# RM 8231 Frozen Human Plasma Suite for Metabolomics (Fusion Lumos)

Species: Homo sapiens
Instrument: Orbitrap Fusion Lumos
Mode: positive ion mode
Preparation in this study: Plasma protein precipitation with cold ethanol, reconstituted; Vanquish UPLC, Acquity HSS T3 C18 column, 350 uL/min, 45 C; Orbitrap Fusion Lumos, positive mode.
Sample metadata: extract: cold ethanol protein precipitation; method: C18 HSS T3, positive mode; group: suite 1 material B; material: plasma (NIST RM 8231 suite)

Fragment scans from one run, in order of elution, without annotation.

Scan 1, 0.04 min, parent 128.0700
53.0382 <0.063>
54.0335 <0.052>
55.0174 <0.050>
55.0538 <0.307>
56.0491 <0.050>
57.0443 <0.104>
58.0284 <0.031>
58.0647 <0.032>
65.0383 <0.033>
67.0411 <0.092>
68.0489 <0.053>
70.0646 <0.701>
71.0485 <0.034>
80.0488 <0.069>
82.0644 <1.000>
83.0724 <0.037>
84.0801 <0.045>
86.0592 <0.055>
100.0749 <0.614>
110.0590 <0.102>
128.0701 <0.437>

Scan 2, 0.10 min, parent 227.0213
55.0537 <0.294>
56.9642 <0.238>
57.0694 <0.201>
67.0537 <0.159>
69.0693 <0.193>
81.0688 <0.110>
84.9589 <0.170>
91.0537 <0.100>
93.0693 <0.091>
95.0846 <0.149>
97.1004 <0.120>
103.8520 <0.098>
107.0851 <0.111>
166.9441 <0.294>
180.9610 <0.101>
184.9560 <0.169>
192.9808 <0.116>
194.9392 <0.114>
209.0100 <0.169>
210.9896 <0.209>
211.0093 <0.114>
227.0203 <1.000>

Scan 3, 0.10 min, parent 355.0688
57.0697 <0.039>
69.0695 <0.042>
72.0801 <0.104>
73.0461 <0.569>
74.0457 <0.078>
91.0565 <1.000>
92.0561 <0.184>
212.9769 <0.040>
268.9779 <0.042>
269.9766 <0.123>
285.0084 <0.261>
286.0086 <0.685>
304.0197 <0.059>

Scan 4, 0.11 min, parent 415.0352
73.0461 <0.733>
91.0565 <0.981>
295.1946 <0.031>
313.2034 <0.204>
326.9642 <0.071>
331.2143 <0.124>
344.9751 <1.000>
415.0347 <0.178>

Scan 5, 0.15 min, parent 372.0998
73.0462 <0.065>
91.0567 <1.000>
92.0564 <0.152>
95.0224 <0.049>
109.1000 <0.063>
161.1325 <0.057>
162.1345 <0.081>
232.1513 <0.046>
269.9777 <0.080>
285.0081 <0.167>
286.0094 <0.408>
300.0225 <0.048>
300.0597 <0.093>
304.0198 <0.101>
356.0701 <0.120>
360.4134 <0.053>

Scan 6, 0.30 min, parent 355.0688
57.9168 <0.040>
61.0100 <0.044>
72.0804 <0.063>
73.0462 <0.763>
74.0458 <0.083>
74.0499 <0.050>
91.0566 <1.000>
92.0562 <0.177>
210.2026 <0.032>
268.9770 <0.053>
269.9776 <0.131>
285.0085 <0.262>
286.0090 <0.680>
304.0167 <0.035>
311.2950 <0.039>

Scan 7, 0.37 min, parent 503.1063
73.0462 <0.412>
91.0567 <0.455>
94.8588 <0.057>
149.0443 <0.344>
150.0443 <0.159>
167.0547 <0.849>
168.0551 <0.273>
221.0826 <0.058>
230.9587 <0.058>
239.0941 <0.105>
240.0944 <0.152>
281.0514 <0.112>
282.0500 <0.065>
299.0605 <0.806>
300.0613 <1.000>
344.9757 <0.199>
345.9753 <0.338>
359.0292 <0.090>
360.0276 <0.122>
399.3840 <0.064>
415.0376 <0.070>
416.0364 <0.220>

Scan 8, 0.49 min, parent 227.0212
53.0295 <0.105>
55.0539 <0.219>
56.9643 <0.208>
57.0694 <0.246>
67.0537 <0.114>
69.0692 <0.162>
76.0225 <0.101>
79.0535 <0.102>
81.0694 <0.131>
83.0849 <0.110>
84.9590 <0.206>
91.0105 <0.088>
97.0997 <0.124>
166.9447 <0.305>
184.9543 <0.143>
194.9410 <0.111>
209.0106 <0.242>
210.9888 <0.281>
211.0098 <0.121>
227.0205 <1.000>

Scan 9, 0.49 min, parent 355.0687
57.0258 <0.034>
72.0802 <0.100>
73.0462 <0.653>
74.0457 <0.130>
74.0499 <0.072>
91.0567 <1.000>
92.0562 <0.143>
269.9772 <0.116>
285.0082 <0.248>
286.0092 <0.617>
311.2939 <0.042>

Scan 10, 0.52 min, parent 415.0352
61.0101 <0.041>
62.9892 <0.031>
73.0461 <0.640>
75.0255 <0.035>
91.0565 <0.959>
295.1936 <0.056>
313.2037 <0.225>
326.9668 <0.081>
331.2147 <0.111>
344.9751 <1.000>
415.0353 <0.220>

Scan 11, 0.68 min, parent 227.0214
55.0537 <0.303>
56.9643 <0.217>
57.0329 <0.134>
57.0694 <0.243>
67.0443 <0.096>
69.0692 <0.236>
79.0536 <0.139>
81.0692 <0.199>
84.9590 <0.133>
90.9758 <0.107>
97.1001 <0.127>
107.0845 <0.133>
166.9445 <0.271>
184.9548 <0.240>
194.9411 <0.125>
209.0097 <0.196>
211.0081 <0.152>
227.0202 <1.000>

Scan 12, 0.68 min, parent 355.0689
61.0097 <0.039>
72.0801 <0.080>
73.0462 <0.591>
74.0457 <0.098>
74.0499 <0.059>
81.0696 <0.031>
91.0566 <1.000>
92.0563 <0.166>
268.9775 <0.061>
269.9769 <0.126>
285.0087 <0.206>
286.0089 <0.692>
304.0205 <0.047>
305.0941 <0.039>

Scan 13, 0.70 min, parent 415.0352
61.0099 <0.035>
73.0460 <0.699>
91.0565 <0.980>
295.1924 <0.049>
313.2034 <0.251>
326.9659 <0.069>
331.2139 <0.174>
344.9749 <1.000>
345.0234 <0.040>
415.0357 <0.244>

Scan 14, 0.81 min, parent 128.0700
53.0382 <0.072>
54.0334 <0.097>
55.0175 <0.052>
55.0538 <0.368>
56.0492 <0.045>
57.0443 <0.118>
58.0648 <0.035>
65.0380 <0.054>
67.0411 <0.104>
68.0490 <0.047>
69.0329 <0.032>
70.0646 <0.725>
71.0486 <0.037>
80.0488 <0.089>
82.0645 <1.000>
83.0722 <0.050>
84.0801 <0.053>
86.0593 <0.066>
100.0750 <0.633>
102.0458 <0.048>
110.0593 <0.109>
128.0701 <0.419>

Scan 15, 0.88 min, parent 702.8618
90.9762 <0.580>
158.9635 <0.563>
226.9508 <1.000>
294.9381 <0.035>
362.9253 <0.107>

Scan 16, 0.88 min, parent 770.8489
90.9762 <0.485>
158.9636 <0.507>
226.9508 <1.000>
294.9382 <0.042>
362.9253 <0.143>
430.9121 <0.033>

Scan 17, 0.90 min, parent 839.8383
90.9761 <0.327>
158.9633 <0.340>
159.9668 <0.060>
226.9504 <1.000>
227.9538 <0.279>
294.9373 <0.043>
362.9247 <0.164>
363.9280 <0.092>
430.9113 <0.056>
431.9151 <0.041>

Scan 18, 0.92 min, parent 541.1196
64.9770 <0.302>
90.9761 <0.042>
132.9863 <0.039>
134.0186 <0.013>
158.9636 <0.033>
200.9514 <0.415>
200.9729 <0.020>
226.9511 <0.036>
336.9262 <0.025>
541.1183 <1.000>

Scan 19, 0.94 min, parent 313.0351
80.9472 <0.667>
135.0026 <0.038>
177.0600 <1.000>
309.1513 <0.039>

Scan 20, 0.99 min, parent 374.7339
80.9472 <0.473>
82.9442 <0.201>
112.8952 <0.043>
138.9057 <0.034>
140.9025 <0.058>
173.0297 <0.032>
191.0395 <1.000>
191.0756 <0.116>
198.8607 <0.060>
200.8585 <0.033>
201.0430 <0.051>
219.0830 <0.063>

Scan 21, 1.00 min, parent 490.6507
80.9471 <0.080>
82.9442 <0.120>
90.9758 <0.189>
134.0180 <0.122>
158.9632 <0.081>
191.0395 <1.000>
191.0755 <0.083>
200.0398 <0.049>
218.9189 <0.082>
219.0821 <0.079>
226.9508 <0.071>
248.9984 <0.036>
306.9566 <0.033>

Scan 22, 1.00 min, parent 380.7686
62.9812 <0.054>
80.9471 <1.000>
97.0592 <0.034>
114.1251 <0.031>
134.0180 <0.114>
136.1346 <0.036>
138.9055 <0.119>
142.9574 <0.032>
159.9944 <0.041>
173.0284 <0.057>
191.0392 <0.963>
195.9943 <0.087>
196.8638 <0.155>
200.0402 <0.096>
201.0422 <0.072>
206.8933 <0.060>
207.0130 <0.124>
212.0132 <0.032>
213.0211 <0.241>
219.0806 <0.044>
231.0317 <0.134>
236.1248 <0.033>

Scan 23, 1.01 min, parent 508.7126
104.1061 <0.216>
120.0027 <0.046>
162.0129 <0.230>
164.0284 <0.085>
191.0395 <1.000>
192.0425 <0.114>
200.0400 <0.367>
207.0132 <0.034>
214.0051 <0.051>
221.0177 <0.436>
280.0913 <0.403>
281.0944 <0.073>
282.0552 <0.094>
382.0562 <0.061>

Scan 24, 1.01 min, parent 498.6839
104.1064 <0.038>
191.0396 <1.000>
192.0424 <0.060>
207.0129 <0.068>
213.0214 <0.032>
214.0056 <0.137>
221.0163 <0.035>
280.0908 <0.048>
359.0911 <0.060>
382.0575 <0.215>
383.0609 <0.062>
424.7332 <0.031>

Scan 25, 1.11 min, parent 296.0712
62.9812 <0.167>
132.0387 <0.152>
134.0180 <0.228>
143.0305 <0.039>
176.0287 <1.000>

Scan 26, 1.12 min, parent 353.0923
62.9812 <0.123>
104.0073 <0.049>
108.0410 <0.041>
116.9914 <0.113>
158.0179 <0.111>
171.0494 <0.065>
173.0285 <0.037>
175.0206 <0.073>
189.0598 <0.039>
191.0393 <0.190>
215.0393 <0.096>
233.0498 <1.000>

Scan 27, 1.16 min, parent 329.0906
53.0580 <0.052>
72.0803 <0.116>
86.9923 <0.057>
131.0013 <0.077>
134.0180 <0.372>
138.0517 <0.067>
149.0113 <0.094>
158.0293 <0.090>
160.0340 <0.066>
176.0398 <1.000>
189.0529 <0.094>
190.0375 <0.057>
206.1865 <0.060>
207.0168 <0.129>
214.0050 <0.416>
232.0585 <0.099>
269.0796 <0.057>
287.0909 <0.182>
309.0732 <0.115>

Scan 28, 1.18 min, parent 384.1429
56.9644 <0.030>
70.0645 <0.105>
154.0166 <0.068>
172.0272 <0.238>
190.0377 <0.219>
208.0482 <0.057>
241.0848 <0.047>
251.0690 <0.047>
269.0799 <0.346>
287.0904 <1.000>
305.1014 <0.073>

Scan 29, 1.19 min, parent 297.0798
149.0110 <0.030>
160.0338 <1.000>
266.9990 <0.053>
283.0296 <0.104>

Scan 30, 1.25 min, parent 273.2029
60.0551 <0.191>
71.0598 <0.038>
85.0502 <0.033>
130.1078 <1.000>
144.1010 <0.413>

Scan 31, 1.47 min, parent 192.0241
58.9946 <0.706>
86.9892 <0.435>
88.0386 <0.563>
100.0208 <0.965>
101.0048 <0.052>
104.9997 <0.343>
128.0156 <0.044>
128.9996 <0.087>
146.0262 <1.000>
175.0052 <0.032>

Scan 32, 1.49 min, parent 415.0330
61.0099 <0.032>
73.0461 <0.655>
91.0565 <0.914>
313.2039 <0.094>
326.9662 <0.091>
331.2170 <0.035>
344.9753 <1.000>
345.0230 <0.047>
415.0353 <0.175>

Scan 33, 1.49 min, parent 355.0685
61.0100 <0.057>
72.0800 <0.127>
73.0461 <0.596>
74.0457 <0.088>
74.0497 <0.073>
91.0566 <1.000>
92.0561 <0.130>
146.1728 <0.033>
268.9779 <0.055>
269.9766 <0.101>
285.0081 <0.245>
286.0085 <0.645>

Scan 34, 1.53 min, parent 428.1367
73.0462 <0.049>
98.9835 <0.099>
162.0494 <0.053>
214.0056 <0.054>
232.0155 <0.140>
242.0010 <0.070>
248.0105 <0.070>
260.0103 <0.203>
266.0208 <0.099>
276.0069 <0.096>
285.0423 <0.056>
302.0599 <0.055>
318.0519 <0.065>
329.0689 <0.210>
347.0789 <0.511>
365.0896 <0.324>
388.0667 <0.098>
403.0911 <0.100>
428.1372 <1.000>

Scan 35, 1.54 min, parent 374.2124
72.0801 <0.171>
73.0463 <0.063>
91.0565 <0.055>
158.0655 <0.074>
175.0914 <0.031>
176.0759 <0.047>
229.1385 <0.085>
246.9489 <0.119>
247.1491 <0.050>
257.0448 <0.079>
257.1339 <0.257>
275.0547 <0.139>
275.1442 <1.000>
293.1551 <0.062>

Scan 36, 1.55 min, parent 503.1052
73.0462 <0.286>
91.0566 <0.302>
149.0439 <0.360>
162.0493 <0.138>
167.0545 <0.644>
221.0825 <0.047>
239.0940 <0.171>
281.0500 <0.102>
283.0290 <0.079>
299.0605 <1.000>
326.9624 <0.037>
344.9752 <0.317>
359.0270 <0.148>
415.0351 <0.161>
418.1774 <0.032>

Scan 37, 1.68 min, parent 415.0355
73.0461 <0.575>
91.0565 <0.989>
313.2032 <0.059>
326.9649 <0.041>
344.9749 <1.000>
415.0357 <0.198>

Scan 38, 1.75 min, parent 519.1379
73.0461 <0.189>
91.0565 <0.185>
149.0439 <0.235>
167.0543 <0.470>
221.0845 <0.039>
223.0634 <0.055>
225.0412 <0.074>
239.0940 <0.124>
281.0502 <0.115>
283.0298 <0.063>
299.0607 <1.000>
344.9753 <0.218>
359.0279 <0.096>
415.0360 <0.092>

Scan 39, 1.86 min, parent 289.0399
62.9812 <0.022>
65.9384 <0.020>
87.9762 <0.484>
156.0032 <0.027>
156.9971 <0.045>
168.9981 <0.040>
199.0083 <0.151>
228.9954 <0.023>
229.0184 <0.292>
241.0182 <0.053>
243.0267 <0.026>
253.0188 <0.047>
261.0390 <0.053>
289.0396 <1.000>

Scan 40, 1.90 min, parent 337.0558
56.9646 <0.671>
85.9910 <0.143>
109.9909 <0.038>
112.0065 <0.434>
114.0222 <0.195>
130.0170 <0.237>
132.0327 <0.102>
162.0254 <0.435>
180.0359 <0.340>
188.0049 <0.054>
206.0152 <0.673>
224.0255 <1.000>
242.0363 <0.054>
292.0335 <0.054>
320.0289 <0.033>
337.0550 <0.202>

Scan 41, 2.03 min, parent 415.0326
73.0461 <0.667>
91.0565 <0.918>
295.1937 <0.045>
313.2035 <0.126>
326.9664 <0.083>
331.2152 <0.063>
344.9752 <1.000>
345.0234 <0.046>
415.0358 <0.213>

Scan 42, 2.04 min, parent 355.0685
57.0695 <0.043>
71.0850 <0.038>
72.0800 <0.119>
73.0462 <0.755>
74.0456 <0.116>
74.0498 <0.066>
75.0254 <0.031>
91.0567 <1.000>
92.0561 <0.130>
92.0613 <0.059>
195.8118 <0.034>
267.9985 <0.047>
268.9777 <0.074>
269.9775 <0.112>
285.0089 <0.261>
286.0092 <0.681>
311.2950 <0.053>

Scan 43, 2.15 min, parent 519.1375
73.0461 <0.176>
91.0565 <0.236>
149.0437 <0.207>
167.0544 <0.483>
223.0623 <0.049>
225.0420 <0.059>
239.0939 <0.083>
281.0510 <0.129>
283.0293 <0.077>
299.0605 <1.000>
344.9751 <0.267>
359.0269 <0.075>
415.0352 <0.107>

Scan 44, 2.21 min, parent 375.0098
156.0074 <0.043>
169.0348 <0.114>
181.9864 <0.085>
199.0129 <0.059>
199.9970 <0.098>
206.9833 <0.042>
217.0233 <0.073>
218.0074 <0.049>
224.9922 <0.218>
243.0024 <1.000>
261.0130 <0.781>
307.0085 <0.111>
322.0192 <0.035>
323.0030 <0.030>
325.0187 <0.071>
332.0036 <0.175>
350.0139 <0.402>
368.0244 <0.083>
375.0091 <0.103>

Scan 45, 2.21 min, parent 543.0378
169.0346 <0.188>
199.0127 <0.046>
206.9837 <0.044>
217.0235 <0.048>
224.9921 <0.217>
243.0025 <0.689>
261.0129 <0.463>
288.9985 <0.036>
307.0082 <0.172>
322.0190 <0.056>
323.0027 <0.047>
325.0185 <0.101>
332.0038 <0.415>
350.0139 <0.848>
368.0245 <0.176>
375.0093 <1.000>
375.9935 <0.066>
393.0196 <0.940>

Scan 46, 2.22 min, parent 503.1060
73.0462 <0.274>
91.0566 <0.303>
149.0439 <0.334>
167.0545 <0.649>
221.0824 <0.031>
239.0940 <0.143>
281.0511 <0.107>
283.0296 <0.070>
299.0607 <1.000>
344.9754 <0.325>
359.0280 <0.107>
415.0351 <0.139>

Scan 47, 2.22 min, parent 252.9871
55.0538 <0.040>
57.0694 <0.057>
69.0693 <0.043>
81.0693 <0.031>
83.0848 <0.035>
201.0461 <0.048>
209.0155 <0.047>
227.0251 <0.257>
237.0102 <0.041>
245.0356 <1.000>

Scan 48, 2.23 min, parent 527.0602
169.0343 <0.033>
191.0166 <0.051>
245.0355 <0.177>
334.0370 <0.280>
352.0475 <0.220>
359.0333 <0.124>
377.0427 <1.000>
378.0274 <0.043>
395.0554 <0.040>

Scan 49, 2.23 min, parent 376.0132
156.0066 <0.070>
169.0345 <0.251>
181.9858 <0.098>
199.0135 <0.077>
199.9964 <0.122>
217.0228 <0.078>
218.0063 <0.058>
218.0269 <0.055>
224.9921 <0.231>
225.9944 <0.152>
243.0023 <1.000>
244.0049 <0.773>
261.0130 <0.865>
262.0150 <0.725>
308.0105 <0.129>
323.0224 <0.053>
326.0208 <0.103>
333.0063 <0.292>
350.0144 <0.081>
351.0163 <0.600>
369.0271 <0.147>
376.0088 <0.212>

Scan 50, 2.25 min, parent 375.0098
126.0290 <0.065>
169.0354 <0.063>
201.0465 <0.072>
227.0245 <0.395>
243.0021 <0.114>
244.0043 <0.063>
245.0042 <0.174>
245.0353 <1.000>
252.0199 <0.299>
261.0126 <0.121>
262.0141 <0.053>
263.0133 <0.120>
265.0515 <0.088>
270.0304 <0.143>
291.0316 <0.046>
309.0415 <0.113>
316.0262 <0.100>
325.0360 <0.056>
334.0364 <0.846>
352.0476 <0.289>
359.0324 <0.438>
360.0161 <0.080>

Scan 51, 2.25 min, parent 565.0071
142.8469 <0.051>
174.9741 <0.052>
245.0253 <0.050>
295.3197 <0.052>
396.9922 <0.205>
413.9089 <0.057>
414.9912 <0.482>
433.0001 <0.434>
439.9872 <0.148>
451.0086 <0.106>
457.9950 <0.277>
521.9999 <0.110>
548.4949 <0.053>
565.0066 <1.000>

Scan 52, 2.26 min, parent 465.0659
121.9908 <0.064>
140.0009 <0.709>
158.0115 <0.304>
167.9960 <0.293>
186.0063 <1.000>
204.0169 <0.808>
222.0270 <0.154>
243.0020 <0.087>
251.0325 <0.073>
261.0139 <0.048>
269.0429 <0.159>
283.0340 <0.041>
287.0536 <0.065>
290.0194 <0.059>
297.0384 <0.149>
308.0291 <0.359>
311.0284 <0.073>
315.0488 <0.503>
326.0401 <0.116>
336.0242 <0.302>
354.0346 <0.569>
372.0455 <0.044>

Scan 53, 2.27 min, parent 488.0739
99.1185 <0.031>
130.0490 <0.034>
169.0330 <0.044>
227.0249 <0.082>
245.0353 <0.173>
252.0190 <0.103>
257.0134 <0.031>
265.0507 <0.034>
274.0397 <0.043>
292.0511 <0.524>
306.0410 <0.033>
307.0257 <0.047>
309.0407 <0.059>
310.0612 <0.293>
316.0264 <0.100>
334.0365 <0.562>
338.0562 <0.145>
352.0481 <0.215>
356.0677 <0.163>
359.0320 <0.415>
360.0166 <0.052>
377.0423 <1.000>

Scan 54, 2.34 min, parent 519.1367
73.0461 <0.231>
91.0564 <0.251>
149.0437 <0.257>
167.0542 <0.431>
223.0621 <0.037>
225.0415 <0.078>
239.0939 <0.120>
281.0500 <0.107>
283.0287 <0.089>
299.0602 <1.000>
344.9750 <0.225>
359.0270 <0.088>
415.0348 <0.079>

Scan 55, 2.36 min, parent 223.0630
56.9645 <1.000>
74.9749 <0.099>
81.0692 <0.042>
83.9753 <0.117>
84.9592 <0.037>
95.0850 <0.039>
128.9967 <0.068>
153.9916 <0.037>
156.0073 <0.145>
167.9933 <0.037>
174.0178 <0.109>
181.9866 <0.149>
190.9982 <0.032>
196.9976 <0.035>
199.9969 <0.132>
206.0079 <0.033>
206.9818 <0.084>
209.0105 <0.148>
211.0080 <0.044>
215.0077 <0.044>
217.0230 <0.041>
218.0075 <0.232>

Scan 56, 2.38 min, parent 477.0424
52.9258 <0.057>
162.1367 <0.054>
169.0342 <0.121>
199.9974 <0.063>
224.9924 <0.131>
243.0028 <1.000>
261.0133 <0.961>
283.0338 <0.254>
301.0443 <0.223>
307.0089 <0.079>
332.0050 <0.156>
350.0142 <0.364>
375.0099 <0.430>
393.0202 <0.375>

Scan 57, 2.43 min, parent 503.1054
73.0462 <0.400>
91.0566 <0.419>
105.9222 <0.057>
149.0439 <0.406>
150.0445 <0.134>
167.0544 <0.930>
168.0552 <0.388>
196.2230 <0.052>
239.0941 <0.150>
240.0945 <0.083>
281.0503 <0.102>
282.0512 <0.089>
284.0291 <0.075>
299.0604 <0.772>
300.0612 <1.000>
344.9739 <0.241>
345.9760 <0.369>
359.0269 <0.077>
360.0291 <0.166>
415.0332 <0.052>
416.0349 <0.181>
452.7349 <0.050>

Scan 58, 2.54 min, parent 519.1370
73.0461 <0.209>
91.0565 <0.249>
149.0438 <0.227>
167.0543 <0.466>
221.0826 <0.036>
223.0626 <0.043>
225.0417 <0.076>
239.0940 <0.101>
281.0507 <0.110>
283.0280 <0.069>
299.0603 <1.000>
326.9656 <0.036>
344.9749 <0.240>
359.0268 <0.102>
415.0361 <0.076>

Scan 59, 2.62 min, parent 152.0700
56.0491 <0.314>
56.9643 <0.313>
63.0060 <0.150>
65.0380 <0.150>
67.0536 <0.132>
68.0490 <0.132>
79.0536 <0.245>
80.0489 <0.194>
82.0646 <0.174>
92.0490 <0.121>
95.0598 <0.139>
96.0437 <0.179>
96.0801 <0.233>
101.9492 <0.337>
106.0643 <0.433>
107.0484 <0.239>
108.0437 <0.153>
109.0516 <0.134>
110.0592 <1.000>
124.0748 <0.471>
134.0591 <0.341>
152.0701 <0.656>

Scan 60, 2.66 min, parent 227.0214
55.0538 <0.245>
56.9643 <0.220>
57.0694 <0.236>
67.0537 <0.124>
69.0692 <0.257>
71.0847 <0.146>
83.0848 <0.132>
84.9588 <0.102>
93.0688 <0.133>
95.0849 <0.200>
97.1003 <0.112>
130.9818 <0.088>
143.0842 <0.125>
144.9963 <0.162>
166.9453 <0.158>
185.1292 <0.089>
192.9805 <0.094>
209.0094 <0.176>
210.9891 <0.176>
211.0090 <0.169>
225.0424 <0.086>
227.0206 <1.000>

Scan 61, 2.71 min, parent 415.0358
73.0460 <0.766>
91.0564 <0.887>
295.1939 <0.036>
313.2036 <0.156>
326.9662 <0.083>
331.2133 <0.074>
344.9747 <1.000>
415.0354 <0.221>

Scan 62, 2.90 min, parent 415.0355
61.0101 <0.032>
73.0461 <0.700>
91.0565 <0.896>
313.2032 <0.197>
326.9668 <0.072>
331.2135 <0.089>
344.9751 <1.000>
415.0352 <0.238>

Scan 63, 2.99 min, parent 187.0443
56.9644 <0.216>
69.0330 <0.040>
100.9903 <0.049>
101.0076 <0.280>
119.0181 <1.000>
137.0287 <0.249>
145.0337 <0.140>
163.0443 <0.043>
